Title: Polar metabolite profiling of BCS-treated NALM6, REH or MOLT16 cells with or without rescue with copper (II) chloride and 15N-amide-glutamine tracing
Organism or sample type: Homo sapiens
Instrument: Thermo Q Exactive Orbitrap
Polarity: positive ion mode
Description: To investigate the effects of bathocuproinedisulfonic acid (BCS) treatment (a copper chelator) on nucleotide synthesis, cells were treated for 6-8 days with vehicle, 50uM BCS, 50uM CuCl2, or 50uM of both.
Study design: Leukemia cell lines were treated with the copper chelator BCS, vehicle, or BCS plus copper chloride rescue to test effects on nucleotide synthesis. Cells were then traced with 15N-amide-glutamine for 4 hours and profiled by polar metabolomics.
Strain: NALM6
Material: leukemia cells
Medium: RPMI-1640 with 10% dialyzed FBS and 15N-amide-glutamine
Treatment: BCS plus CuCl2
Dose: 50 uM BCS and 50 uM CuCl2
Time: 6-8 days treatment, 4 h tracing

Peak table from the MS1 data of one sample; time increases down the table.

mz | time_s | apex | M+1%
150.998 | 655 | 1.0e5 | -
157.080 | 655 | 9.1e4 | -
164.085 | 655 | 9.0e4 | -
214.032 | 655 | 8.9e4 | -
345.041 | 655 | 8.2e4 | -
322.112 | 655 | 7.7e4 | -
340.026 | 655 | 7.5e4 | -
234.077 | 655 | 7.3e4 | -
229.042 | 655 | 5.3e4 | -
81.045 | 657 | 2.2e5 | -
760.578 | 657 | 1.3e5 | -
461.358 | 657 | 8.8e4 | -
136.062 | 661 | 4.9e5 | -
252.992 | 661 | 4.2e5 | -
363.054 | 661 | 4.1e5 | -
236.076 | 661 | 4.0e5 | -
320.060 | 661 | 4.0e5 | 10
308.096 | 661 | 3.5e5 | -
181.009 | 661 | 3.2e5 | -
590.040 | 661 | 3.0e5 | 18
484.129 | 661 | 2.8e5 | -
437.091 | 661 | 2.5e5 | 18
337.086 | 661 | 2.1e5 | -
205.082 | 661 | 2.1e5 | -
385.036 | 661 | 1.8e5 | -
282.081 | 661 | 1.6e5 | -
391.097 | 661 | 1.5e5 | -
397.163 | 661 | 1.5e5 | -
342.041 | 661 | 1.5e5 | -
274.055 | 661 | 1.4e5 | -
290.086 | 661 | 1.3e5 | -
482.996 | 661 | 1.3e5 | -
393.101 | 661 | 1.2e5 | -
365.067 | 661 | 1.2e5 | -
222.061 | 661 | 1.1e5 | -
161.056 | 661 | 1.1e5 | -
370.096 | 661 | 1.1e5 | -
261.071 | 661 | 9.7e4 | -
408.112 | 661 | 9.7e4 | -
589.042 | 661 | 8.9e4 | -
460.203 | 661 | 8.9e4 | -
348.054 | 661 | 8.6e4 | -
178.123 | 661 | 8.3e4 | -
360.053 | 661 | 8.2e4 | -
273.036 | 661 | 7.8e4 | -
469.000 | 661 | 7.8e4 | -
301.052 | 661 | 7.5e4 | -
472.129 | 661 | 7.4e4 | -
317.047 | 661 | 7.3e4 | -
113.023 | 661 | 7.3e4 | -
663.452 | 661 | 7.0e4 | -
342.101 | 661 | 7.0e4 | -
167.034 | 661 | 6.6e4 | -
281.139 | 661 | 6.6e4 | -
272.076 | 661 | 6.5e4 | -
449.091 | 661 | 6.5e4 | -
346.075 | 661 | 6.5e4 | -
363.102 | 661 | 6.4e4 | -
349.086 | 661 | 6.0e4 | -
396.092 | 661 | 5.8e4 | -
259.044 | 661 | 5.7e4 | -
467.101 | 661 | 5.5e4 | -
426.123 | 661 | 5.4e4 | -
297.133 | 661 | 5.3e4 | -
174.040 | 663 | 5.7e5 | -
275.039 | 663 | 2.5e5 | -
746.096 | 663 | 1.7e5 | -
306.081 | 663 | 1.5e5 | -
410.121 | 663 | 1.2e5 | -
266.086 | 663 | 1.2e5 | -
335.059 | 663 | 1.2e5 | -
426.067 | 663 | 9.9e4 | -
424.107 | 663 | 6.0e4 | -
228.050 | 663 | 5.3e4 | -
182.045 | 663 | 5.2e4 | -
165.051 | 667 | 1.3e5 | -
216.018 | 667 | 6.7e4 | -
548.995 | 669 | 1.1e5 | -
405.008 | 670 | 5.4e5 | -
533.965 | 670 | 4.9e5 | -
423.032 | 670 | 4.3e5 | 13
584.087 | 670 | 4.2e5 | -
591.003 | 670 | 3.8e5 | 24
589.008 | 670 | 3.4e5 | 28
180.050 | 670 | 2.2e5 | -
629.940 | 670 | 2.2e5 | -
422.034 | 670 | 2.0e5 | -
627.946 | 670 | 2.0e5 | -
428.035 | 670 | 1.8e5 | -
563.915 | 670 | 1.4e5 | -
753.964 | 670 | 1.3e5 | -
97.029 | 670 | 1.3e5 | -
547.000 | 670 | 1.2e5 | -
755.958 | 670 | 1.1e5 | -
568.057 | 670 | 1.0e5 | -
200.041 | 670 | 9.8e4 | -
97.027 | 670 | 9.6e4 | -
562.917 | 670 | 8.7e4 | -
602.950 | 670 | 8.5e4 | -
191.019 | 670 | 8.3e4 | -
